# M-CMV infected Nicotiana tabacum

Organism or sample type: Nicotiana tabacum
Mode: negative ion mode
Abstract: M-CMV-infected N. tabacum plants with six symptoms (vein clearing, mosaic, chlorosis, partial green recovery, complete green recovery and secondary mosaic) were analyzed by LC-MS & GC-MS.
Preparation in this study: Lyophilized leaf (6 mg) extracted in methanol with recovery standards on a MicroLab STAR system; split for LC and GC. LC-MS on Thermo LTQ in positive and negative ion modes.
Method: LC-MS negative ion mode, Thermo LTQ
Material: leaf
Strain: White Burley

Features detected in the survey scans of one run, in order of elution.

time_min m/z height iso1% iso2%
1.84 429.1 1.1e3 - -
1.84 160.2 1.1e3 - -
1.85 243.1 1.6e3 - -
1.85 192.3 1.4e3 - -
1.86 196.0 1.9e3 - -
1.86 381.2 1.8e3 - -
1.86 277.1 6.3e2 - -
1.86 394.2 6.0e2 - -
1.87 155.1 4.7e3 - -
1.87 377.0 9.0e2 - -
1.87 393.0 6.5e2 - -
1.88 285.1 1.2e3 - -
1.88 405.2 8.6e2 - -
1.88 361.3 7.3e2 - -
1.88 349.2 5.9e2 - -
1.89 345.1 2.4e3 - -
1.89 509.0 1.5e3 35 -
1.90 250.3 1.8e3 - -
1.90 403.2 1.6e3 - -
1.91 346.1 2.3e3 28 19
1.91 359.1 1.4e3 - -
1.91 142.1 1.2e3 - -
1.91 409.1 1.1e3 - -
1.91 226.1 8.0e2 - -
1.92 342.0 3.9e3 30 21
1.92 249.1 2.3e3 - -
1.92 218.0 2.2e3 - -
1.92 230.0 2.1e3 - -
1.92 217.1 1.5e3 - -
1.92 244.1 1.4e3 - -
1.92 385.2 1.4e3 - -
1.92 315.1 1.2e3 - -
1.92 240.1 1.2e3 - -
1.92 289.1 1.2e3 - -
1.92 452.1 1.0e3 - -
1.92 384.2 9.8e2 - -
1.92 228.2 9.7e2 - -
1.92 382.2 9.6e2 - -
1.92 333.9 8.8e2 - -
1.92 383.2 8.4e2 - -
1.92 451.1 8.1e2 - -
1.92 555.4 7.2e2 - -
1.92 304.0 7.1e2 - -
1.92 290.0 7.0e2 - -
1.92 303.1 6.6e2 - -
1.92 274.2 6.4e2 - -
1.92 399.2 6.2e2 - -
1.92 540.4 5.4e2 - -
1.92 332.1 5.4e2 - -
1.92 400.1 5.4e2 - -
1.92 458.4 5.3e2 - -
1.92 443.1 5.2e2 - -
1.92 352.1 5.0e2 - -
1.92 307.2 2.0e3 - -
1.92 216.1 1.2e3 - -
1.92 355.0 1.1e3 - -
1.92 242.1 9.9e2 - -
1.92 215.1 8.5e2 - -
1.92 333.1 7.4e2 - -
1.92 302.1 7.0e2 - -
1.93 323.2 6.1e2 - -
1.94 270.1 1.7e3 - -
1.94 235.2 9.7e2 - -
1.94 421.0 7.6e2 - -
1.94 260.0 6.4e2 - -
1.95 403.1 2.5e3 33 -
1.95 247.0 1.4e3 - -
1.95 210.1 1.3e3 - -
1.95 248.1 1.0e3 - -
1.95 551.2 9.6e2 - -
1.95 258.2 9.5e2 - -
1.95 325.8 7.6e2 - -
1.95 918.2 5.5e2 - -
1.96 208.0 2.0e3 - -
1.96 243.1 1.2e3 - -
1.97 206.7 1.8e3 - -
1.97 544.0 1.1e3 - -
1.97 86.2 5.6e2 - -
1.97 515.2 1.0e3 - -
1.97 409.1 7.8e2 - -
1.97 386.2 5.4e2 - -
1.98 132.3 3.8e3 - -
1.98 265.1 2.7e3 - -
1.98 327.1 1.9e3 33 -
1.98 331.2 1.1e3 - -
1.98 419.2 1.0e3 28 -
1.98 257.2 8.8e2 - -
1.99 329.1 1.5e3 - -
1.99 266.0 9.0e2 - -
1.99 263.0 7.5e2 - -
2.01 278.1 1.3e3 - -
2.01 377.1 5.8e2 - -
2.02 352.8 4.4e3 20 -
2.02 222.8 3.2e3 - -
2.02 401.1 1.6e3 - -
2.02 241.2 1.5e3 - -
2.02 201.1 1.5e3 - -
2.02 309.2 1.4e3 18 -
2.02 481.2 1.2e3 - -
2.02 154.1 1.2e3 - -
